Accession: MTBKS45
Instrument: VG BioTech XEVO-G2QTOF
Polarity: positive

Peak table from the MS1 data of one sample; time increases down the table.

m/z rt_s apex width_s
215.125 693 4.2e2 1
621.271 693 3.7e2 1
422.305 693 5.6e2 1
245.110 693 4.3e2 1
234.017 693 3.4e2 1
233.076 693 4.0e2 1
630.274 693 3.3e2 1
639.271 694 3.8e2 1
651.287 694 3.8e2 1
102.128 694 3.6e2 1
231.102 694 3.6e2 2
338.341 694 3.7e2 2
115.088 694 2.8e2 1
115.085 694 4.1e2 1
158.096 694 2.9e2 1
503.333 694 2.7e2 1
215.127 694 6.2e2 2
170.096 694 4.6e2 3
647.256 694 2.9e2 1
422.302 694 4.2e2 1
359.239 695 3.9e2 1
429.241 695 6.1e2 2
182.192 695 5.4e2 1
609.304 695 3.5e2 1
187.125 695 2.7e2 1
179.065 695 2.7e2 1
368.299 695 2.8e2 3
112.086 695 5.7e2 1
182.187 695 4.1e2 1
271.976 695 3.3e2 4
171.150 695 5.1e2 3
234.019 695 5.1e2 2
245.119 696 4.7e2 1
376.220 696 3.3e2 1
327.193 697 2.9e2 2
449.192 697 4.0e2 2
149.024 697 2.9e2 0
249.206 697 3.4e2 3
371.252 697 3.0e2 1
174.127 697 5.6e2 3
289.147 697 4.4e2 1
449.195 697 2.9e2 2
217.103 697 3.9e2 5
234.017 697 5.3e2 1
271.181 697 4.8e2 1
289.142 697 4.8e2 5
391.284 697 4.3e2 1
215.125 698 5.7e2 4
231.101 698 4.0e2 1
217.106 698 3.7e2 3
189.052 698 2.7e2 1
112.087 698 5.7e2 2
645.247 698 3.0e2 1
249.208 698 2.7e2 1
130.159 698 3.7e2 3
234.016 698 4.1e2 1
233.080 698 3.8e2 3
368.300 698 3.3e2 3
170.096 699 4.2e2 4
139.916 699 3.8e2 3
338.345 699 2.9e2 1
229.141 699 6.0e2 7
122.927 699 4.6e2 1
289.146 700 3.6e2 1
271.978 700 3.2e2 1
229.137 700 3.9e2 1
122.924 700 3.0e2 2
459.315 700 2.9e2 1
231.103 700 3.0e2 2
288.167 700 2.9e2 1
115.086 700 3.3e2 3
368.297 700 3.1e2 2
171.150 701 4.5e2 3
338.341 701 2.9e2 1
234.023 701 4.7e2 1
415.279 701 4.5e2 1
231.097 701 4.2e2 1
803.552 701 4.4e2 1
459.310 701 2.8e2 2
821.515 701 2.8e2 1
101.072 701 4.6e2 1
393.292 701 4.5e2 1
102.127 701 2.8e2 1
803.539 702 6.2e2 2
375.211 702 6.3e2 2
150.024 702 3.0e2 0
261.149 702 2.9e2 2
289.142 702 6.3e2 1
146.982 702 6.4e2 1
820.502 702 2.9e2 3
171.146 702 3.0e2 1
234.015 702 4.7e2 1
415.282 702 4.3e2 2
436.338 702 2.8e2 1
130.160 703 3.2e2 1
249.210 703 3.1e2 1
139.912 703 3.0e2 0
279.099 703 3.6e2 1
139.915 703 3.0e2 2
196.065 703 6.3e2 6
217.104 703 3.5e2 2
231.099 703 4.5e2 2
245.111 703 3.0e2 1
207.161 704 3.3e2 2
171.149 704 4.9e2 2
414.275 704 4.2e2 1
402.355 704 3.9e2 2
129.054 704 2.9e2 2
233.078 704 5.7e2 4
249.204 704 3.2e2 3
102.127 704 3.2e2 1
271.181 704 2.8e2 1
394.301 704 6.3e2 1
372.316 704 4.8e2 2
411.271 704 5.8e2 1
271.981 704 3.0e2 1
259.192 704 3.8e2 1
279.162 704 3.5e2 1
783.577 704 3.5e2 2
115.085 704 3.2e2 1
182.189 704 4.7e2 3
414.267 705 3.2e2 1
422.314 705 3.1e2 1
104.107 705 3.6e2 2
354.283 705 2.8e2 1
271.182 705 5.3e2 1
411.275 705 5.1e2 1
368.305 705 4.1e2 1
196.063 705 5.4e2 2
402.363 705 3.4e2 1
102.129 705 3.0e2 1
375.216 706 6.6e2 3
146.980 706 6.1e2 16
231.103 706 3.9e2 1
410.275 706 5.2e2 1
392.286 706 4.3e2 1
139.913 706 3.8e2 1
229.141 706 5.3e2 1
249.209 706 4.0e2 3
368.300 706 3.5e2 2
217.107 706 3.0e2 2
217.102 707 2.9e2 1
289.154 707 2.9e2 1
174.133 707 3.8e2 1
215.121 707 4.2e2 1
171.151 707 5.4e2 2
104.105 707 4.2e2 0
786.465 707 3.2e2 1
182.187 707 3.1e2 2
785.466 707 4.9e2 1
112.086 707 3.9e2 2
236.171 708 2.7e2 1
229.143 708 4.9e2 1
289.140 708 3.7e2 2
196.064 708 5.3e2 2
130.160 708 3.8e2 1
785.457 708 3.5e2 1
104.108 708 3.6e2 1
371.314 708 3.9e2 1
158.096 709 4.1e2 4
174.127 709 5.9e2 9
182.192 709 4.4e2 4
271.973 709 3.3e2 2
139.913 709 3.1e2 1
103.955 709 2.8e2 1
368.302 709 4.6e2 3
231.097 709 3.8e2 1
233.079 710 5.3e2 2
215.125 710 6.3e2 6
280.251 710 3.3e2 1
196.069 710 3.6e2 1
273.169 710 5.2e2 1
359.238 710 2.7e2 1
231.100 710 4.4e2 1
158.099 710 4.7e2 1
375.213 710 6.5e2 5
196.062 710 4.4e2 1
338.338 710 3.0e2 1
229.140 711 6.3e2 2
459.312 711 3.0e2 1
171.150 711 6.1e2 1
249.202 711 3.1e2 1
233.080 712 4.5e2 4
217.103 712 4.2e2 1
182.192 712 3.9e2 2
279.098 712 6.0e2 1
217.103 713 4.3e2 2
112.086 713 4.7e2 6
271.975 713 3.4e2 3
231.100 713 3.5e2 1
289.138 713 3.6e2 2
130.158 713 3.3e2 3
158.099 714 2.9e2 2
182.190 714 4.4e2 4
415.280 714 2.9e2 2
413.263 714 3.3e2 1
429.231 714 3.2e2 1
280.248 714 3.2e2 2
122.924 714 2.8e2 1
457.274 714 3.1e2 1
375.216 715 6.2e2 1
187.125 715 3.5e2 2
354.283 715 3.3e2 1
429.238 715 4.4e2 4
289.146 715 4.3e2 1
391.286 715 3.5e2 1
217.106 715 4.1e2 4
233.076 715 3.8e2 1
215.122 715 4.5e2 2
139.913 715 3.1e2 1
171.149 715 4.9e2 2
419.311 715 3.7e2 1
271.980 715 2.7e2 1
174.130 715 4.0e2 1
102.128 715 3.4e2 3
249.204 715 4.2e2 1
245.110 716 3.3e2 1
231.100 716 2.9e2 1
457.262 716 3.9e2 1
391.278 716 3.3e2 1
457.270 716 5.0e2 1
207.157 716 3.6e2 1
273.166 716 6.5e2 1
102.091 716 2.7e2 2
217.104 716 5.1e2 3
368.302 716 3.8e2 3
262.184 717 3.0e2 1
419.306 717 3.3e2 1
249.205 717 3.9e2 3
170.099 717 3.6e2 1
104.106 717 3.5e2 1
429.248 717 4.1e2 1
271.976 717 3.9e2 1
375.213 717 5.4e2 3
233.075 717 3.4e2 1
207.158 717 3.1e2 1
234.015 717 5.8e2 1
182.190 717 5.6e2 4
338.341 717 2.7e2 1
115.085 718 3.6e2 1
251.184 718 2.7e2 2
158.096 718 4.5e2 1
391.279 718 2.9e2 2
174.128 718 5.5e2 7
245.112 718 3.7e2 1
338.338 718 2.8e2 1
196.063 718 6.5e2 5
419.315 718 6.6e2 1
182.188 718 3.2e2 1
234.014 719 5.2e2 1
233.080 719 4.8e2 2
130.158 719 2.9e2 2
251.184 719 2.8e2 1
289.142 719 3.8e2 2
146.983 719 4.7e2 1
280.247 719 2.7e2 1
375.213 719 5.4e2 2
139.916 719 3.3e2 1
195.121 719 3.6e2 1
231.098 719 3.4e2 3
233.074 719 3.0e2 1
130.161 720 3.1e2 1
262.179 720 3.0e2 2
273.165 720 5.3e2 1
375.205 720 2.7e2 1
217.104 720 3.9e2 1
173.077 720 3.4e2 1
391.281 720 3.9e2 1
102.128 720 3.3e2 3
249.206 720 3.7e2 1
419.321 720 5.4e2 0
441.295 721 2.7e2 1
196.068 721 4.6e2 2
217.103 721 4.3e2 3
195.123 721 2.8e2 0
458.276 721 2.8e2 1
174.125 721 4.6e2 2
233.079 721 4.2e2 2
391.286 721 3.4e2 2
289.150 721 3.1e2 1
158.099 721 3.4e2 1
359.236 721 3.1e2 1
419.320 721 5.5e2 1
182.193 722 4.5e2 1
101.072 722 4.8e2 1
368.299 722 3.5e2 2
215.128 722 3.4e2 1
233.078 722 5.8e2 1
375.213 722 5.7e2 4
234.013 722 3.0e2 1
429.244 722 4.1e2 2
149.022 722 3.0e2 1
229.141 723 5.3e2 1
112.087 723 4.2e2 1
170.095 723 3.4e2 1
130.160 723 2.8e2 2
173.080 723 3.1e2 2
419.316 723 4.6e2 1
139.913 723 3.7e2 1
228.197 723 3.1e2 1
375.223 723 3.7e2 1
234.013 723 3.6e2 1
245.112 723 4.9e2 1
182.194 723 3.1e2 1
249.206 724 3.9e2 2
368.302 724 3.9e2 3
266.155 724 3.8e2 1
104.107 724 2.8e2 2
375.206 724 4.8e2 2
289.140 724 4.5e2 2
457.276 724 4.5e2 1
217.108 725 3.3e2 1
245.117 725 6.4e2 1
249.209 725 3.6e2 1
182.190 725 4.4e2 3
233.082 725 3.5e2 1
174.128 725 5.4e2 6
391.284 725 3.3e2 2
231.095 725 3.1e2 1
458.277 725 3.1e2 1
196.063 725 5.9e2 4
245.113 725 5.5e2 3
457.269 725 4.3e2 3
359.238 725 3.1e2 1
171.150 726 5.3e2 1
104.107 726 3.2e2 1
170.097 726 4.2e2 3
196.065 726 4.1e2 2
429.236 727 5.2e2 1
130.159 727 4.1e2 3
289.144 727 3.5e2 1
215.125 727 6.1e2 1
249.205 727 3.3e2 1
368.307 727 3.0e2 1
234.021 727 4.1e2 1
232.016 727 3.1e2 1
187.128 727 3.6e2 3
231.101 727 3.3e2 3
158.097 727 3.4e2 2
174.129 728 4.3e2 1
419.318 728 2.8e2 1
173.078 728 3.2e2 4
429.236 728 4.4e2 0
196.066 729 4.5e2 1
684.202 729 3.6e2 2
591.400 729 2.8e2 1
705.127 729 4.1e2 3
698.218 730 3.5e2 3
327.195 730 3.1e2 0
368.301 730 3.9e2 3
170.099 730 2.8e2 1
215.124 730 6.5e2 1
104.107 730 3.8e2 2
279.091 730 6.7e2 1
271.976 730 3.9e2 2
139.915 730 3.1e2 1
429.238 730 3.9e2 2
130.157 730 2.9e2 1
234.019 731 5.8e2 3
705.138 731 3.9e2 2
391.283 731 4.0e2 1
375.222 731 3.4e2 1
196.064 731 3.8e2 2
217.108 731 4.6e2 2
139.913 731 3.3e2 1
231.099 731 4.1e2 3
245.118 731 6.2e2 1
359.242 731 2.7e2 2
182.191 731 5.2e2 4
289.144 731 4.0e2 1
391.287 732 3.5e2 1
130.159 732 3.2e2 1
429.244 732 4.1e2 1
257.137 732 3.0e2 1
171.151 732 3.9e2 1
245.112 732 3.6e2 1
368.297 732 2.9e2 1
102.090 732 2.9e2 1
217.105 733 5.4e2 2
233.081 733 4.6e2 3
249.207 733 3.7e2 7
234.027 733 3.1e2 1
171.147 733 5.2e2 1
375.215 733 6.7e2 1
122.924 733 3.1e2 1
103.954 733 2.7e2 1
429.235 734 5.3e2 1
182.188 734 4.2e2 1
289.140 734 3.0e2 4
170.100 734 3.0e2 1
102.127 734 3.3e2 1
112.087 734 4.6e2 2
173.077 734 2.9e2 2
182.190 734 4.7e2 4
182.194 734 5.8e2 2
215.128 734 5.6e2 2
231.098 735 4.0e2 3
375.212 735 5.8e2 2
262.178 735 3.1e2 2
245.115 735 6.5e2 3
